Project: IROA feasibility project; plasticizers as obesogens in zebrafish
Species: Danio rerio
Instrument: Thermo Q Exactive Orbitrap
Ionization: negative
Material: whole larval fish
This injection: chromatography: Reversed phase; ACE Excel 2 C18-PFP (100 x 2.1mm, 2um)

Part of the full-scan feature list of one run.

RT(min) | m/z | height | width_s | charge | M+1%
10.39 | 375.166 | 1.9e5 | 2 | 1 | 22
10.43 | 531.301 | 1.7e5 | 2 | 1 | 32
10.45 | 215.128 | 6.0e5 | 2 | 1 | 12
10.48 | 449.277 | 2.0e5 | 3 | 1 | 25
10.54 | 181.087 | 2.3e5 | 4 | 1 | 11
10.57 | 168.030 | 7.3e5 | 7 | 1 | 7
10.58 | 242.176 | 2.4e6 | 2 | 1 | 14
10.58 | 310.165 | 1.8e5 | 2 | 1 | 15
10.60 | 449.277 | 2.0e5 | 2 | 1 | 23
10.63 | 225.150 | 4.6e5 | 3 | 1 | 14
10.68 | 102.956 | 1.9e5 | 50 | - | -
10.71 | 180.973 | 1.9e5 | 50 | - | -
10.87 | 299.129 | 3.8e5 | 3 | 1 | 16
10.87 | 360.098 | 2.7e5 | 3 | 1 | 21
10.87 | 303.134 | 2.7e5 | 2 | 1 | 19
10.87 | 229.061 | 2.1e5 | 2 | - | -
10.87 | 333.145 | 1.7e5 | 2 | 1 | 24
10.88 | 483.269 | 1.6e6 | 2 | 1 | 25
10.88 | 461.286 | 6.3e5 | 2 | 1 | 23
10.88 | 288.098 | 3.4e5 | 3 | - | -
10.88 | 156.269 | 2.1e5 | 1 | - | -
10.88 | 736.402 | 1.7e5 | 2 | 1 | 39
10.88 | 156.066 | 4.6e7 | 2 | 1 | 8
10.88 | 230.139 | 1.9e7 | 2 | 1 | 12
10.88 | 157.064 | 2.0e5 | 2 | - | -
10.88 | 155.861 | 1.9e5 | 1 | - | -
10.89 | 298.126 | 2.8e6 | 3 | - | -
10.89 | 366.115 | 3.4e5 | 3 | 1 | 17
10.90 | 315.117 | 1.9e5 | 4 | - | -
10.96 | 329.233 | 1.6e6 | 3 | 1 | 19
10.96 | 102.956 | 2.0e5 | 31 | - | -
11.00 | 229.144 | 4.1e5 | 2 | 1 | 13
11.08 | 329.233 | 1.5e6 | 2 | 1 | 19
11.16 | 239.059 | 8.1e5 | 3 | - | -
11.18 | 288.146 | 3.6e5 | 2 | 1 | 14
11.18 | 214.072 | 2.3e5 | 3 | 1 | 9
11.18 | 243.160 | 2.0e5 | 2 | 1 | 16
11.20 | 213.015 | 2.6e6 | 7 | 1 | 7
11.21 | 169.087 | 9.3e5 | 3 | 1 | 10
11.30 | 288.146 | 2.6e5 | 3 | 1 | 15
11.30 | 214.072 | 2.5e5 | 3 | 1 | 9
11.32 | 188.951 | 2.0e5 | 3 | 1 | 7
11.41 | 400.097 | 2.4e5 | 3 | 1 | 22
11.41 | 332.110 | 2.7e6 | 3 | 1 | 18
11.42 | 221.082 | 4.4e5 | 2 | 1 | 16
11.42 | 322.082 | 3.4e5 | 3 | 1 | 18
11.42 | 362.102 | 1.9e5 | 3 | - | -
11.42 | 394.083 | 2.2e5 | 3 | 1 | 21
11.42 | 147.045 | 2.6e6 | 2 | 1 | 10
11.42 | 91.054 | 5.2e5 | 2 | 1 | 5
11.42 | 838.355 | 4.1e5 | 2 | 1 | 52
11.42 | 300.101 | 2.5e5 | 3 | 1 | 23
11.43 | 190.051 | 1.1e8 | 2 | 1 | 11
11.43 | 264.124 | 5.0e7 | 2 | 1 | 16
11.43 | 529.257 | 7.0e6 | 2 | 1 | 31
11.43 | 551.237 | 3.4e6 | 2 | 1 | 31
11.43 | 189.774 | 2.4e5 | 2 | - | -
11.43 | 349.102 | 1.6e5 | 4 | - | -
11.44 | 568.267 | 3.2e6 | 2 | 1 | 36
11.44 | 590.246 | 1.1e6 | 2 | 1 | 35
11.44 | 190.324 | 2.4e5 | 3 | - | -
11.45 | 315.180 | 1.8e5 | 2 | 1 | 19
11.45 | 91.003 | 3.6e6 | 1011 | - | -
11.45 | 142.066 | 3.9e5 | 2 | 1 | 14
11.46 | 229.061 | 3.1e7 | 2 | 1 | 13
11.46 | 303.134 | 2.6e7 | 2 | 1 | 19
11.46 | 607.274 | 4.0e6 | 2 | 1 | 36
11.46 | 629.257 | 1.6e6 | 2 | 1 | 37
11.46 | 361.094 | 2.6e5 | 3 | - | -
11.46 | 339.110 | 2.2e5 | 3 | 1 | 16
11.46 | 186.056 | 5.0e5 | 2 | 1 | 11
11.46 | 433.092 | 1.7e5 | 3 | 1 | 23
11.47 | 371.122 | 2.2e6 | 3 | 1 | 18
11.47 | 439.111 | 2.2e5 | 3 | 1 | 24
11.49 | 213.015 | 1.8e5 | 14 | - | -
11.52 | 243.160 | 3.7e5 | 2 | 1 | 14
11.53 | 174.956 | 1.3e6 | 66 | - | -
11.54 | 242.943 | 1.6e5 | 62 | - | -
11.67 | 329.233 | 1.2e6 | 4 | 1 | 19
12.01 | 309.170 | 2.4e5 | 3 | 1 | 21
12.12 | 293.175 | 3.0e6 | 2 | 1 | 20
12.12 | 361.163 | 2.9e5 | 2 | 1 | 20
12.18 | 309.170 | 6.6e5 | 3 | 1 | 18
12.19 | 207.139 | 2.4e5 | 4 | 1 | 14
12.22 | 412.966 | 4.5e5 | 3 | 1 | 9
12.23 | 368.975 | 3.3e5 | 3 | 1 | 7
12.25 | 500.276 | 1.9e5 | 4 | 1 | 27
12.51 | 265.147 | 3.8e5 | 3 | 1 | 14
12.51 | 309.170 | 2.3e5 | 3 | 1 | 20
12.54 | 420.249 | 2.3e6 | 2 | 1 | 24
12.54 | 410.222 | 6.5e5 | 2 | 1 | 24
12.54 | 374.244 | 5.6e5 | 2 | 1 | 22
12.58 | 191.108 | 3.3e5 | 3 | 1 | 14
12.59 | 500.276 | 1.7e5 | 3 | 1 | 30
12.61 | 239.129 | 5.8e5 | 3 | 1 | 16
12.63 | 255.197 | 1.6e5 | 3 | 1 | 18
12.68 | 311.185 | 5.3e5 | 2 | 1 | 19
12.77 | 293.175 | 5.7e6 | 2 | 1 | 20
12.77 | 361.163 | 5.2e5 | 3 | 1 | 18
12.78 | 315.254 | 3.7e5 | 3 | 1 | 20
12.80 | 313.079 | 7.2e5 | 3 | 1 | 26
12.89 | 214.051 | 6.0e5 | 3 | 1 | 12
12.96 | 315.254 | 1.9e6 | 2 | 1 | 20
12.99 | 295.156 | 2.0e5 | 2 | 1 | 16
13.14 | 293.175 | 6.1e5 | 3 | 1 | 21
13.24 | 277.181 | 1.1e6 | 2 | 1 | 20
13.31 | 194.082 | 7.1e5 | 3 | 1 | 11
13.54 | 277.145 | 9.8e5 | 3 | 1 | 17
13.90 | 165.041 | 9.2e5 | 3 | - | -
13.97 | 221.154 | 8.4e5 | 3 | 1 | 15
14.21 | 233.155 | 7.3e5 | 3 | 1 | 17
14.30 | 235.170 | 1.6e5 | 3 | 1 | 18
14.32 | 239.068 | 5.1e5 | 3 | 1 | 11
14.40 | 190.929 | 4.7e5 | 32 | 1 | 4
14.40 | 146.939 | 3.8e5 | 58 | - | -
14.45 | 299.260 | 5.0e5 | 3 | 1 | 21
14.58 | 299.260 | 4.5e5 | 3 | 1 | 19
14.81 | 223.028 | 1.7e5 | 3 | - | -
14.82 | 239.059 | 1.2e6 | 3 | - | -
14.82 | 165.041 | 3.2e5 | 3 | - | -
14.82 | 240.059 | 2.0e5 | 3 | - | -
15.05 | 422.905 | 1.8e5 | 3 | 1 | 21
15.06 | 747.568 | 6.4e5 | 64 | 1 | 44
15.24 | 250.144 | 4.6e5 | 2 | 1 | 15
15.67 | 239.059 | 1.1e6 | 3 | - | -
15.67 | 313.079 | 5.2e5 | 4 | 1 | 28
15.67 | 223.028 | 1.7e5 | 3 | - | -
15.67 | 240.059 | 1.9e5 | 3 | - | -
16.12 | 106.041 | 6.0e5 | 5 | 1 | 5
16.22 | 533.182 | 2.5e5 | 5 | 1 | 33
16.69 | 313.079 | 7.0e5 | 3 | 1 | 25
16.69 | 165.041 | 4.8e5 | 5 | - | -
16.85 | 146.966 | 2.9e5 | 201 | - | -
16.86 | 180.973 | 2.6e5 | 332 | - | -
16.87 | 316.947 | 1.9e5 | 110 | 1 | 7
16.87 | 129.976 | 3.1e5 | 202 | - | -
16.91 | 134.866 | 1.9e5 | 219 | - | -
16.91 | 135.971 | 2.2e5 | 118 | - | -
16.92 | 132.868 | 2.1e5 | 215 | - | -
16.93 | 102.956 | 3.6e5 | 255 | - | -
16.99 | 248.960 | 2.9e5 | 254 | - | -
17.00 | 112.985 | 5.1e6 | 334 | 1 | 2
17.02 | 110.036 | 2.7e6 | 3 | 1 | 3
17.02 | 124.015 | 5.1e5 | 3 | 1 | 4
17.02 | 135.031 | 4.7e5 | 3 | - | -
17.02 | 161.047 | 4.6e5 | 3 | - | -
17.02 | 123.031 | 4.0e5 | 3 | 1 | 4
17.02 | 174.042 | 3.6e5 | 3 | - | -
17.02 | 147.068 | 3.5e5 | 3 | 1 | 8
17.02 | 124.051 | 3.4e5 | 3 | - | -
17.02 | 160.063 | 2.3e5 | 3 | - | -
17.02 | 188.057 | 1.9e5 | 3 | - | -
17.02 | 163.063 | 1.7e5 | 3 | - | -
17.02 | 131.036 | 1.1e7 | 3 | 1 | 6
17.02 | 106.041 | 7.0e6 | 4 | 1 | 6
17.02 | 122.036 | 2.7e6 | 4 | 1 | 5
17.02 | 107.036 | 2.0e6 | 3 | 1 | 4
17.02 | 133.052 | 1.7e6 | 4 | - | -
17.02 | 147.031 | 1.0e6 | 3 | 1 | 5
17.02 | 170.047 | 9.9e5 | 4 | - | -
17.02 | 158.047 | 9.6e5 | 3 | - | -
17.02 | 172.063 | 8.4e5 | 3 | - | -
17.02 | 120.057 | 7.1e5 | 5 | 1 | 7
17.02 | 149.046 | 6.7e5 | 3 | - | -
17.02 | 120.044 | 6.6e5 | 4 | 1 | 5
17.02 | 99.019 | 6.4e5 | 4 | 1 | 4
17.02 | 159.067 | 4.1e5 | 5 | - | -
17.02 | 146.047 | 4.0e5 | 4 | - | -
17.02 | 134.059 | 3.3e5 | 3 | - | -
17.02 | 108.056 | 3.3e5 | 4 | - | -
17.02 | 121.052 | 3.1e5 | 3 | - | -
17.02 | 133.015 | 3.0e5 | 3 | 1 | 8
17.02 | 109.028 | 2.9e5 | 3 | - | -
17.02 | 136.051 | 2.9e5 | 3 | - | -
17.02 | 197.058 | 2.6e5 | 3 | - | -
17.02 | 83.024 | 9.1e6 | 4 | 1 | 4
17.03 | 184.063 | 4.2e5 | 4 | - | -
17.03 | 150.031 | 2.7e5 | 4 | - | -
17.03 | 146.023 | 1.8e5 | 3 | - | -
17.03 | 171.056 | 1.7e5 | 4 | - | -
17.03 | 116.025 | 6.4e6 | 5 | 1 | 6
17.03 | 90.009 | 6.3e6 | 5 | 1 | 5
17.03 | 117.021 | 4.1e6 | 5 | 1 | 5
17.03 | 89.014 | 2.8e6 | 3 | - | -
17.03 | 141.021 | 1.8e6 | 2 | 1 | 5
17.03 | 103.017 | 1.8e6 | 5 | 1 | 5
17.03 | 130.041 | 1.7e6 | 4 | - | -
17.03 | 108.020 | 1.4e6 | 4 | 1 | 5
17.03 | 104.025 | 1.3e6 | 5 | - | -
17.03 | 91.030 | 1.2e6 | 5 | - | -
17.03 | 157.051 | 1.1e6 | 4 | 1 | 6
17.03 | 155.036 | 1.1e6 | 2 | - | -
17.03 | 114.009 | 1.0e6 | 1 | 1 | 8
17.03 | 93.009 | 9.5e5 | 5 | 1 | 4
17.03 | 121.028 | 9.5e5 | 5 | - | -
17.03 | 134.036 | 9.4e5 | 4 | 1 | 4
17.03 | 118.005 | 9.2e5 | 2 | 1 | 4
17.03 | 129.033 | 8.5e5 | 3 | 1 | 9
17.03 | 132.020 | 7.9e5 | 3 | 1 | 4
17.03 | 156.032 | 7.9e5 | 3 | 1 | 4
17.03 | 142.015 | 6.9e5 | 3 | 1 | 6
17.03 | 140.025 | 6.8e5 | 1 | - | -
17.03 | 128.025 | 6.8e5 | 1 | 1 | 6
17.03 | 107.025 | 6.7e5 | 3 | 1 | 6
17.03 | 128.013 | 6.1e5 | 2 | 1 | 8
17.03 | 142.041 | 5.9e5 | 1 | - | -
17.03 | 102.009 | 5.7e5 | 3 | - | -
17.03 | 80.001 | 5.5e5 | 5 | - | -
17.03 | 115.030 | 5.1e5 | 1 | - | -
17.03 | 132.056 | 5.0e5 | 5 | - | -
17.03 | 107.012 | 4.5e5 | 3 | - | -
17.03 | 159.031 | 4.2e5 | 3 | 1 | 2
17.03 | 88.006 | 4.0e5 | 1 | - | -
17.03 | 182.047 | 3.9e5 | 3 | - | -
17.03 | 142.028 | 3.9e5 | 3 | - | -
17.03 | 144.020 | 3.8e5 | 2 | - | -
17.03 | 104.013 | 3.7e5 | 1 | - | -
17.03 | 132.032 | 3.6e5 | 3 | - | -
17.03 | 167.036 | 3.5e5 | 1 | - | -
17.03 | 168.032 | 3.5e5 | 3 | - | -
17.03 | 154.029 | 3.5e5 | 2 | - | -
17.03 | 169.051 | 3.5e5 | 3 | - | -
17.03 | 146.036 | 3.3e5 | 2 | - | -
17.03 | 127.017 | 3.3e5 | 1 | 1 | 7
17.03 | 144.032 | 3.2e5 | 4 | - | -
17.03 | 113.014 | 3.0e5 | 1 | - | -
17.03 | 93.033 | 3.0e5 | 5 | - | -
17.03 | 145.016 | 3.0e5 | 3 | 1 | 4
17.03 | 169.039 | 2.9e5 | 3 | - | -
17.03 | 79.017 | 2.7e5 | 5 | - | -
17.03 | 168.044 | 2.6e5 | 1 | - | -
17.03 | 144.056 | 2.6e5 | 2 | - | -
17.03 | 109.040 | 2.6e5 | 5 | - | -
17.03 | 109.004 | 2.4e5 | 5 | - | -
17.03 | 93.020 | 2.3e5 | 2 | - | -
17.03 | 94.004 | 2.3e5 | 2 | - | -
17.03 | 133.028 | 2.2e5 | 3 | - | -
17.03 | 129.021 | 2.2e5 | 4 | - | -
17.03 | 156.044 | 2.0e5 | 4 | - | -
17.03 | 121.004 | 2.0e5 | 3 | - | -
17.03 | 173.046 | 2.0e5 | 3 | - | -
17.03 | 102.022 | 1.9e5 | 1 | - | -
17.03 | 171.067 | 1.9e5 | 3 | - | -
17.03 | 166.016 | 1.8e5 | 1 | - | -
17.03 | 183.043 | 1.8e5 | 3 | - | -
17.03 | 181.052 | 1.8e5 | 1 | - | -
17.03 | 160.039 | 1.8e5 | 3 | - | -
17.03 | 180.032 | 1.8e5 | 1 | - | -
17.03 | 165.020 | 1.8e5 | 1 | - | -
17.03 | 196.063 | 1.7e5 | 3 | - | -
17.03 | 148.051 | 1.7e5 | 3 | - | -
17.04 | 92.025 | 5.1e6 | 5 | 1 | 4
17.04 | 118.041 | 2.4e6 | 5 | 1 | 7
17.04 | 145.052 | 1.8e6 | 5 | 1 | 7
17.04 | 143.036 | 1.5e6 | 4 | - | -
17.04 | 119.036 | 6.6e5 | 5 | 1 | 5
17.04 | 117.033 | 6.0e5 | 5 | - | -
17.04 | 95.025 | 5.0e5 | 5 | - | -
17.04 | 124.028 | 3.3e5 | 5 | - | -
17.04 | 158.060 | 3.0e5 | 5 | - | -
17.04 | 145.040 | 2.4e5 | 3 | - | -
17.04 | 123.020 | 2.2e5 | 7 | 1 | 6
17.04 | 183.055 | 2.0e5 | 4 | - | -
17.04 | 135.044 | 1.9e5 | 4 | - | -
17.04 | 105.033 | 2.0e6 | 5 | - | -
17.04 | 130.028 | 1.6e6 | 5 | - | -
17.04 | 144.044 | 1.5e6 | 5 | - | -
17.04 | 119.049 | 1.5e6 | 6 | - | -
17.04 | 82.017 | 5.3e5 | 5 | - | -
17.04 | 96.032 | 1.8e5 | 2 | - | -
17.04 | 132.044 | 3.8e5 | 5 | - | -
17.05 | 88.006 | 2.5e5 | 1 | - | -
17.05 | 120.020 | 2.1e6 | 6 | - | -
17.06 | 79.029 | 4.2e5 | 6 | - | -
17.08 | 111.020 | 3.9e5 | 6 | - | -
17.08 | 97.004 | 3.4e5 | 7 | - | -
17.08 | 88.006 | 2.4e5 | 3 | - | -
17.09 | 78.022 | 1.9e5 | 7 | - | -
